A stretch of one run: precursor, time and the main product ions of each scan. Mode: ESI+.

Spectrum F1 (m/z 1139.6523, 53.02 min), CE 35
1121.513 / 40
1082.582 / 9
1081.518 / 100
1053.607 / 4
1010.430 / 5

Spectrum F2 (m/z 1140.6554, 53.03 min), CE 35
1122.533 / 41
1121.550 / 24
1082.507 / 100
1081.552 / 65
1054.573 / 4

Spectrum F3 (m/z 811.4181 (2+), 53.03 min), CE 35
1222.533 / 8
1221.430 / 9
1166.531 / 4
1165.468 / 20
1164.420 / 17
1066.393 / 6
1065.378 / 9
793.441 / 8
788.927 / 6
788.054 / 17
737.505 / 19
736.610 / 100
727.597 / 6
722.671 / 18
680.964 / 15
680.042 / 66
666.592 / 16
665.784 / 10

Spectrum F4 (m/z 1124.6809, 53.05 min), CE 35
1106.615 / 28
1105.651 / 10
1096.693 / 4
1067.577 / 8
1066.563 / 100
1065.676 / 43
1038.539 / 6
995.511 / 8
994.572 / 4
864.449 / 4

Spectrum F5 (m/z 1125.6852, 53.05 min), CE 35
1107.609 / 28
1106.704 / 20
1097.594 / 4
1068.574 / 6
1067.660 / 100
1066.808 / 82
1066.037 / 15
1039.613 / 7
1038.605 / 5
996.533 / 9
995.589 / 8

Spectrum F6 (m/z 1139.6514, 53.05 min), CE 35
1121.525 / 36
1082.531 / 11
1081.477 / 100
1053.480 / 4
1010.382 / 5

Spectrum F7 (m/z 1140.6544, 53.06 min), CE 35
1122.511 / 42
1121.533 / 24
1083.532 / 8
1082.519 / 100
1081.489 / 67
1011.514 / 5
1010.459 / 4

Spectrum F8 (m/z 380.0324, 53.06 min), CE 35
311.970 / 100
311.059 / 24
310.014 / 5

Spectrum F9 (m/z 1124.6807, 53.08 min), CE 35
1106.579 / 26
1105.523 / 8
1067.544 / 11
1066.572 / 100
1065.677 / 45
1038.580 / 6
995.558 / 9

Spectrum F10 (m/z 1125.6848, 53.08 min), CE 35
1107.610 / 26
1097.485 / 4
1068.638 / 6
1067.560 / 100
1066.649 / 20
1039.560 / 6
996.500 / 8

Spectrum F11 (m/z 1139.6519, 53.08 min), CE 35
1121.478 / 37
1082.540 / 8
1081.455 / 100
1053.512 / 5

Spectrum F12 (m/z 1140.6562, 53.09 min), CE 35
1122.612 / 38
1121.729 / 18
1083.662 / 6
1082.561 / 100
1081.663 / 49
1054.550 / 5
1011.490 / 5

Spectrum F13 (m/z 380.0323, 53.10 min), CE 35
311.956 / 100
311.105 / 34
310.046 / 9

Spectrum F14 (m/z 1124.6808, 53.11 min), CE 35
1106.565 / 27
1105.730 / 7
1067.510 / 7
1066.574 / 100
1065.643 / 34
1038.572 / 7
995.541 / 8
994.630 / 4

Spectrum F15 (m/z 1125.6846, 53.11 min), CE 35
1107.592 / 27
1106.593 / 25
1067.517 / 100
1066.570 / 96
1065.522 / 6
1039.551 / 7
1038.485 / 6
996.533 / 9
995.575 / 9
864.498 / 5

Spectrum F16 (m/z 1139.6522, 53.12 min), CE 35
1121.490 / 38
1082.493 / 11
1081.463 / 100
1053.543 / 4
1010.417 / 5

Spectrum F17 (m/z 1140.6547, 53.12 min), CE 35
1122.510 / 42
1121.529 / 32
1083.575 / 4
1082.475 / 100
1081.563 / 88
1053.540 / 5
1011.519 / 5
1010.478 / 5

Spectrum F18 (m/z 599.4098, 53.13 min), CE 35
581.401 / 100
557.541 / 19
543.376 / 49
541.226 / 23
525.352 / 16
507.575 / 10
501.234 / 11
443.393 / 12
431.359 / 25
419.227 / 47
390.984 / 16
389.274 / 12
387.397 / 19
375.312 / 24
371.441 / 10
365.377 / 13
364.293 / 12
339.234 / 12
335.402 / 13
333.062 / 11
319.331 / 17
313.122 / 10
299.161 / 24
287.186 / 15
275.206 / 11
235.216 / 15
223.201 / 11
221.212 / 41

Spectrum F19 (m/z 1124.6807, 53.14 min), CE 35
1106.611 / 26
1105.646 / 10
1067.689 / 6
1066.563 / 100
1065.661 / 44
1038.601 / 6
995.524 / 8
994.515 / 4

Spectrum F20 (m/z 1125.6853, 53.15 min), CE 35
1107.659 / 29
1106.789 / 8
1097.632 / 4
1068.571 / 5
1067.620 / 100
1066.805 / 39
1065.908 / 6
1039.552 / 6
996.613 / 8

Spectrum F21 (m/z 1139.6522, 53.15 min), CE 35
1121.553 / 39
1082.570 / 8
1081.505 / 100
1053.431 / 6
1010.444 / 5

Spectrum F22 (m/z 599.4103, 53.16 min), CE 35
581.399 / 100
563.339 / 11
557.187 / 10
543.272 / 46
541.311 / 20
507.420 / 16
445.409 / 8
431.223 / 24
419.331 / 49
413.422 / 12
391.304 / 27
387.162 / 10
377.267 / 15
373.155 / 13
365.350 / 15
313.235 / 8
311.106 / 8
299.179 / 20
287.272 / 9
273.274 / 11
251.291 / 14
247.081 / 15
235.174 / 10
225.227 / 13
223.167 / 11
221.228 / 44
195.152 / 18
179.171 / 8

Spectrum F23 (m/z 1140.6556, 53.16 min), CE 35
1122.470 / 48
1121.463 / 16
1083.543 / 7
1082.520 / 100
1081.660 / 62
1054.539 / 4
1011.480 / 5

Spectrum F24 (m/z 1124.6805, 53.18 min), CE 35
1106.550 / 25
1105.549 / 16
1067.609 / 5
1066.538 / 100
1065.531 / 68
1038.582 / 7
995.523 / 9
994.487 / 6

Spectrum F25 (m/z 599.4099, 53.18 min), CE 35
581.458 / 100
543.312 / 45
541.547 / 22
507.374 / 20
467.151 / 14
431.393 / 33
419.220 / 59
413.327 / 16
391.213 / 47
387.370 / 20
377.394 / 17
375.256 / 20
373.311 / 13
365.210 / 20
351.182 / 14
333.165 / 13
319.248 / 25
313.080 / 24
299.189 / 38
275.267 / 14
261.267 / 21
259.037 / 15
249.148 / 16
247.173 / 17
221.164 / 87
207.110 / 20
197.250 / 18
181.197 / 20

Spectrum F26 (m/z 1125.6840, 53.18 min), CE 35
1107.572 / 28
1106.588 / 22
1067.551 / 100
1066.563 / 100
1039.560 / 5
1038.578 / 5
996.532 / 9
995.555 / 8
864.473 / 4

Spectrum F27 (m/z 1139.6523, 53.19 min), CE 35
1121.528 / 39
1082.508 / 9
1081.471 / 100
1053.501 / 5
1010.490 / 4

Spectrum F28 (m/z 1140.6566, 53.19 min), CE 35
1122.540 / 45
1121.567 / 21
1083.604 / 5
1082.535 / 100
1081.640 / 69
1054.531 / 5
1011.497 / 6

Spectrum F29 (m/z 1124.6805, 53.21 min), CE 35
1106.527 / 27
1105.567 / 9
1067.546 / 6
1066.501 / 100
1065.505 / 43
1038.567 / 6
995.558 / 9

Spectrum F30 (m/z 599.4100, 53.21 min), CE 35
581.413 / 100
563.339 / 11
543.235 / 38
541.303 / 11
507.415 / 13
441.277 / 12
431.221 / 29
427.145 / 11
419.313 / 51
413.287 / 18
391.378 / 29
387.316 / 25
376.891 / 13
375.345 / 12
365.110 / 13
311.273 / 11
299.171 / 30
287.267 / 17
275.238 / 11
263.207 / 11
249.304 / 11
247.236 / 23
225.200 / 12
223.220 / 17
221.122 / 93
209.208 / 17
207.204 / 11
195.200 / 13

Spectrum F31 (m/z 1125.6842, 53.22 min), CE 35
1107.624 / 26
1106.788 / 12
1097.602 / 4
1068.683 / 5
1067.621 / 100
1066.765 / 48
1065.971 / 7
1039.678 / 6
996.549 / 9
995.680 / 5

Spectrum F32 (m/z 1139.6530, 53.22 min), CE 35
1122.570 / 4
1121.507 / 39
1082.457 / 9
1081.481 / 100
1010.413 / 6

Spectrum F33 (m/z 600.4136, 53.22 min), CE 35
582.386 / 64
581.374 / 100
563.347 / 20
544.339 / 22
543.338 / 52
541.436 / 18
431.216 / 47
420.281 / 29
419.283 / 88
392.372 / 20
391.295 / 65
387.283 / 28
377.307 / 20
375.000 / 19
365.222 / 23
319.307 / 17
313.337 / 17
299.205 / 34
287.200 / 21
251.156 / 25
249.258 / 20
223.263 / 28
222.256 / 19
221.200 / 99
209.182 / 23
207.201 / 19
197.176 / 17
195.140 / 25

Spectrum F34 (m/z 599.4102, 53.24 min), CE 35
581.415 / 89
543.352 / 36
541.369 / 18
507.278 / 22
431.250 / 39
419.351 / 43
413.282 / 18
391.335 / 54
387.268 / 32
377.388 / 16
365.282 / 23
317.197 / 13
299.247 / 40
291.074 / 14
287.129 / 15
285.244 / 13
275.272 / 13
261.270 / 15
251.212 / 20
247.241 / 22
235.104 / 17
223.203 / 19
221.214 / 100
209.210 / 24
207.207 / 18
197.217 / 13
195.195 / 14
181.185 / 19

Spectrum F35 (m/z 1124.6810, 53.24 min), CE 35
1106.586 / 26
1105.748 / 8
1096.536 / 5
1067.569 / 9
1066.557 / 100
1065.689 / 38
1038.582 / 7
995.626 / 9

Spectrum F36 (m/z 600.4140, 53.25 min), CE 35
582.372 / 68
581.372 / 100
544.358 / 27
543.305 / 36
542.531 / 22
541.394 / 21
431.193 / 53
420.279 / 34
419.274 / 79
413.353 / 19
392.350 / 24
391.302 / 58
387.205 / 22
377.259 / 18
375.264 / 22
365.220 / 20
299.217 / 39
287.192 / 18
251.242 / 18
249.311 / 19
247.260 / 20
223.224 / 33
222.209 / 23
221.177 / 95
209.130 / 24
203.171 / 19
195.084 / 26
181.210 / 23

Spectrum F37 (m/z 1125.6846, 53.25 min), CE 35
1107.575 / 30
1106.748 / 11
1097.689 / 5
1068.548 / 7
1067.602 / 100
1066.850 / 48
1066.016 / 13
1039.603 / 7
996.552 / 10
995.583 / 4

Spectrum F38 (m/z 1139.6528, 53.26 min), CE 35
1122.641 / 5
1121.527 / 38
1082.470 / 10
1081.493 / 100
1053.586 / 5
1010.499 / 5

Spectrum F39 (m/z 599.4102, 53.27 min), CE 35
581.362 / 72
543.268 / 28
507.375 / 16
443.292 / 10
431.246 / 28
419.416 / 43
418.802 / 10
413.270 / 18
391.295 / 43
387.287 / 32
377.293 / 15
375.335 / 14
365.210 / 22
361.223 / 10
313.129 / 18
299.214 / 30
287.225 / 14
275.283 / 12
251.226 / 17
247.279 / 14
223.124 / 22
221.179 / 100
211.222 / 11
209.193 / 18
207.240 / 12
203.210 / 15
197.108 / 20
181.210 / 14

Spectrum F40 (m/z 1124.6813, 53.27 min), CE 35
1106.550 / 26
1105.529 / 16
1067.489 / 6
1066.550 / 100
1065.515 / 71
1038.601 / 6
995.524 / 10
994.578 / 6

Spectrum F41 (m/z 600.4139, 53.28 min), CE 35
582.374 / 41
581.352 / 78
543.309 / 28
507.387 / 14
432.327 / 12
431.188 / 29
420.297 / 16
419.273 / 51
413.263 / 15
392.278 / 14
391.286 / 40
387.126 / 28
377.263 / 15
365.276 / 17
343.266 / 12
299.195 / 29
287.326 / 13
275.310 / 15
251.197 / 19
249.207 / 13
247.119 / 22
235.216 / 12
223.184 / 18
221.138 / 100
209.144 / 17
203.173 / 16
195.245 / 12
181.078 / 14

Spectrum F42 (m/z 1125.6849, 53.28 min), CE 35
1107.571 / 28
1106.577 / 15
1067.533 / 100
1066.524 / 74
1039.568 / 6
1038.489 / 5
996.563 / 8
995.573 / 7

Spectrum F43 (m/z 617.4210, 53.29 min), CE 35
599.308 / 100
598.240 / 15
581.386 / 18
563.572 / 13
562.665 / 5
559.121 / 57
525.396 / 12
524.438 / 16
509.947 / 4
449.190 / 5
430.245 / 5
428.239 / 4
391.216 / 8
389.413 / 5
375.325 / 4
368.157 / 7
365.209 / 12
364.130 / 4
361.152 / 4
359.431 / 9
325.207 / 10
319.225 / 5
315.278 / 5
312.169 / 5
291.309 / 8
221.124 / 28
207.139 / 5
187.146 / 4

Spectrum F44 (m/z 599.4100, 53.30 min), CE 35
581.344 / 81
563.391 / 14
543.314 / 30
541.490 / 11
507.276 / 18
431.244 / 44
419.267 / 55
413.229 / 13
391.311 / 53
387.319 / 31
377.416 / 15
375.216 / 13
365.307 / 28
361.199 / 13
313.288 / 15
299.096 / 30
291.208 / 12
289.200 / 11
287.312 / 13
275.301 / 20
249.140 / 12
247.228 / 16
223.264 / 27
221.139 / 100
209.221 / 16
203.151 / 11
197.134 / 14
181.168 / 21

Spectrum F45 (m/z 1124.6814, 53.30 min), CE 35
1106.552 / 26
1105.658 / 12
1067.546 / 8
1066.522 / 100
1065.485 / 45
1038.509 / 7
995.493 / 8
994.501 / 4

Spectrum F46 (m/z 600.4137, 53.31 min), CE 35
582.360 / 39
581.362 / 90
544.345 / 14
543.268 / 33
507.321 / 16
431.301 / 39
420.253 / 19
419.258 / 53
413.182 / 17
392.236 / 16
391.365 / 39
387.180 / 33
377.338 / 16
375.264 / 14
365.374 / 18
313.317 / 16
299.185 / 28
287.233 / 16
275.271 / 19
251.284 / 19
247.135 / 20
223.260 / 22
222.197 / 21
221.201 / 100
209.261 / 22
207.146 / 24
203.195 / 17
195.196 / 24

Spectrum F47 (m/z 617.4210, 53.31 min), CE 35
599.294 / 100
598.248 / 15
581.468 / 10
580.578 / 6
559.131 / 23
524.778 / 9
518.900 / 6
511.360 / 6
506.806 / 7
463.670 / 6
447.507 / 5
419.137 / 5
401.237 / 6
396.414 / 7
395.462 / 6
391.262 / 12
354.283 / 5
353.248 / 16
333.155 / 8
325.210 / 5
298.910 / 8
294.171 / 9
275.217 / 6
251.219 / 5
237.079 / 5
221.240 / 23
207.227 / 11
181.225 / 6

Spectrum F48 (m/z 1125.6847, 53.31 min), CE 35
1107.655 / 26
1106.691 / 16
1068.635 / 5
1067.556 / 100
1066.563 / 69
1039.547 / 5
996.566 / 8
995.658 / 6

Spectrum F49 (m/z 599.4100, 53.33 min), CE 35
581.269 / 61
563.287 / 9
543.390 / 20
507.321 / 14
431.232 / 35
419.220 / 44
413.240 / 19
391.363 / 40
387.231 / 24
377.298 / 15
375.253 / 13
365.259 / 18
313.285 / 9
299.152 / 28
287.231 / 14
275.219 / 15
261.238 / 8
251.155 / 15
247.170 / 19
235.251 / 12
223.255 / 22
221.084 / 100
209.257 / 18
207.265 / 12
203.197 / 12
197.146 / 11
195.128 / 11
181.149 / 11

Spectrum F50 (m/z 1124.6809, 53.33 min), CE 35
1106.574 / 26
1105.541 / 12
1067.609 / 6
1066.525 / 100
1065.525 / 53
1038.583 / 6
1037.586 / 4
995.546 / 8
994.632 / 6

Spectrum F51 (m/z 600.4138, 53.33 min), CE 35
582.313 / 44
581.331 / 84
543.214 / 34
507.292 / 15
431.208 / 31
419.296 / 57
413.287 / 18
392.352 / 14
391.281 / 48
387.256 / 30
377.289 / 18
375.320 / 15
365.092 / 27
313.310 / 13
299.289 / 36
287.254 / 17
275.341 / 14
251.209 / 17
247.098 / 17
223.171 / 23
222.101 / 18
221.094 / 100
211.219 / 14
207.139 / 21
203.239 / 21
197.200 / 17
195.218 / 16
181.056 / 17

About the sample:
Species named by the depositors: Spinacia oleracea
MS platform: LTQ-FT (Thermo Fisher Scientific)
This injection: cultivar: Nihon; organism: Spinacia oleracea; tissue: leaf; treatment: UV cut film
Accession: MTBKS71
